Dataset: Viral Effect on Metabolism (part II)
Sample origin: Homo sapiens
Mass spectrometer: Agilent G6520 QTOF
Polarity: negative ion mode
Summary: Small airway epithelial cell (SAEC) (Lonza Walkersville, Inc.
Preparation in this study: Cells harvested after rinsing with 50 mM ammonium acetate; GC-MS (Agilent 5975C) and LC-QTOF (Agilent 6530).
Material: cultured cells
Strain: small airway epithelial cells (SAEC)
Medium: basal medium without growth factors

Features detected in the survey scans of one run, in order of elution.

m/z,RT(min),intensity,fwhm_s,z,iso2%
693.266,10.32,1.8e3,29,-,-
743.179,10.32,1.7e3,22,-,-
840.254,10.32,1.2e3,20,-,-
849.146,10.32,1.1e3,26,-,-
865.215,10.34,2.8e3,29,-,-
861.236,10.34,2.7e3,25,-,-
479.182,10.34,1.6e3,25,-,-
455.164,10.34,1.5e3,35,-,-
663.170,10.34,1.2e3,21,-,-
367.040,10.34,1.1e3,13,-,-
175.163,10.34,1.1e3,105,-,-
767.143,10.35,2.3e3,34,1,-
1021.332,10.35,1.7e3,35,-,-
417.069,10.35,1.7e3,40,-,-
1033.306,10.37,2.9e3,41,1,-
403.096,10.37,2.4e3,37,-,-
795.206,10.37,2.2e3,28,-,-
945.211,10.37,2.0e3,23,-,-
662.175,10.37,1.8e3,31,-,-
587.085,10.37,1.7e3,34,-,-
782.234,10.37,1.4e3,30,-,-
305.074,10.37,1.2e3,9,-,-
514.146,10.39,1.9e3,37,-,-
211.064,10.39,1.3e3,21,-,-
789.127,10.39,1.3e3,15,-,-
921.207,10.39,1.3e3,11,-,-
967.183,10.40,1.5e3,20,-,-
879.191,10.40,1.5e3,30,-,-
930.253,10.40,1.3e3,28,-,-
708.125,10.40,1.2e3,26,-,-
315.044,10.40,1.1e3,4,-,-
1146.282,10.42,1.9e3,26,1,-
686.142,10.42,1.8e3,31,-,-
515.145,10.42,1.8e3,8,-,-
801.216,10.42,1.7e3,29,-,-
761.250,10.42,1.4e3,48,-,-
774.227,10.42,1.3e3,39,-,-
862.235,10.42,1.1e3,23,-,-
1167.261,10.44,2.5e3,28,-,-
997.350,10.44,1.5e3,39,-,-
881.024,10.44,1.4e3,410,-,-
1035.303,10.44,1.4e3,44,-,-
390.117,10.44,1.3e3,39,-,-
456.198,10.44,1.3e3,31,-,-
172.007,10.44,1.2e3,36,-,-
535.127,10.45,3.3e3,33,-,-
1041.313,10.45,2.8e3,27,1,-
241.092,10.45,2.2e3,30,-,-
605.133,10.45,1.8e3,31,-,-
506.082,10.45,1.3e3,32,-,-
389.118,10.47,2.8e3,42,-,-
604.139,10.47,2.5e3,33,-,-
205.060,10.47,1.2e3,36,-,-
908.268,10.49,2.2e3,12,1,-
619.111,10.49,1.5e3,15,-,-
715.410,10.49,1.3e3,11,-,-
901.170,10.49,1.3e3,32,-,-
467.150,10.49,1.3e3,42,-,-
439.048,10.49,1.2e3,27,-,-
435.123,10.50,3.0e3,39,-,-
589.064,10.50,2.6e3,42,-,-
670.177,10.50,2.5e3,34,-,-
322.082,10.50,1.7e3,34,-,-
1189.243,10.50,1.4e3,26,-,-
649.192,10.50,1.4e3,36,-,-
730.386,10.50,1.2e3,26,-,-
175.163,10.50,1.2e3,5,-,-
411.057,10.52,3.6e3,39,-,-
343.074,10.52,2.9e3,40,-,-
704.371,10.52,2.7e3,37,-,-
641.091,10.52,2.1e3,33,-,-
470.118,10.52,1.5e3,29,-,-
531.217,10.52,1.3e3,34,-,-
451.161,10.54,3.5e3,35,-,-
929.162,10.54,1.8e3,28,-,-
687.113,10.54,1.8e3,25,-,-
702.382,10.54,1.2e3,35,-,-
508.066,10.54,1.2e3,37,-,-
754.161,10.54,1.1e3,20,-,-
837.476,10.55,2.5e3,39,1,-
991.165,10.55,2.0e3,30,1,-
732.411,10.55,1.7e3,38,1,-
441.035,10.55,1.3e3,32,-,-
706.393,10.55,1.2e3,28,-,-
426.065,10.55,1.1e3,24,-,-
357.040,10.57,2.7e3,18,-,-
1013.146,10.57,2.2e3,27,-,-
729.104,10.57,1.7e3,35,-,-
1035.123,10.57,1.4e3,29,-,-
611.044,10.57,1.4e3,35,-,-
241.090,10.57,1.2e3,12,-,-
945.193,10.57,1.2e3,5,-,-
692.160,10.57,1.2e3,32,-,-
419.052,10.59,2.9e3,42,-,-
661.091,10.59,1.8e3,10,-,-
130.045,10.59,1.6e3,40,-,-
647.344,10.59,1.5e3,34,-,-
493.124,10.59,1.5e3,37,-,-
315.044,10.59,1.4e3,37,-,-
448.048,10.59,1.3e3,42,-,-
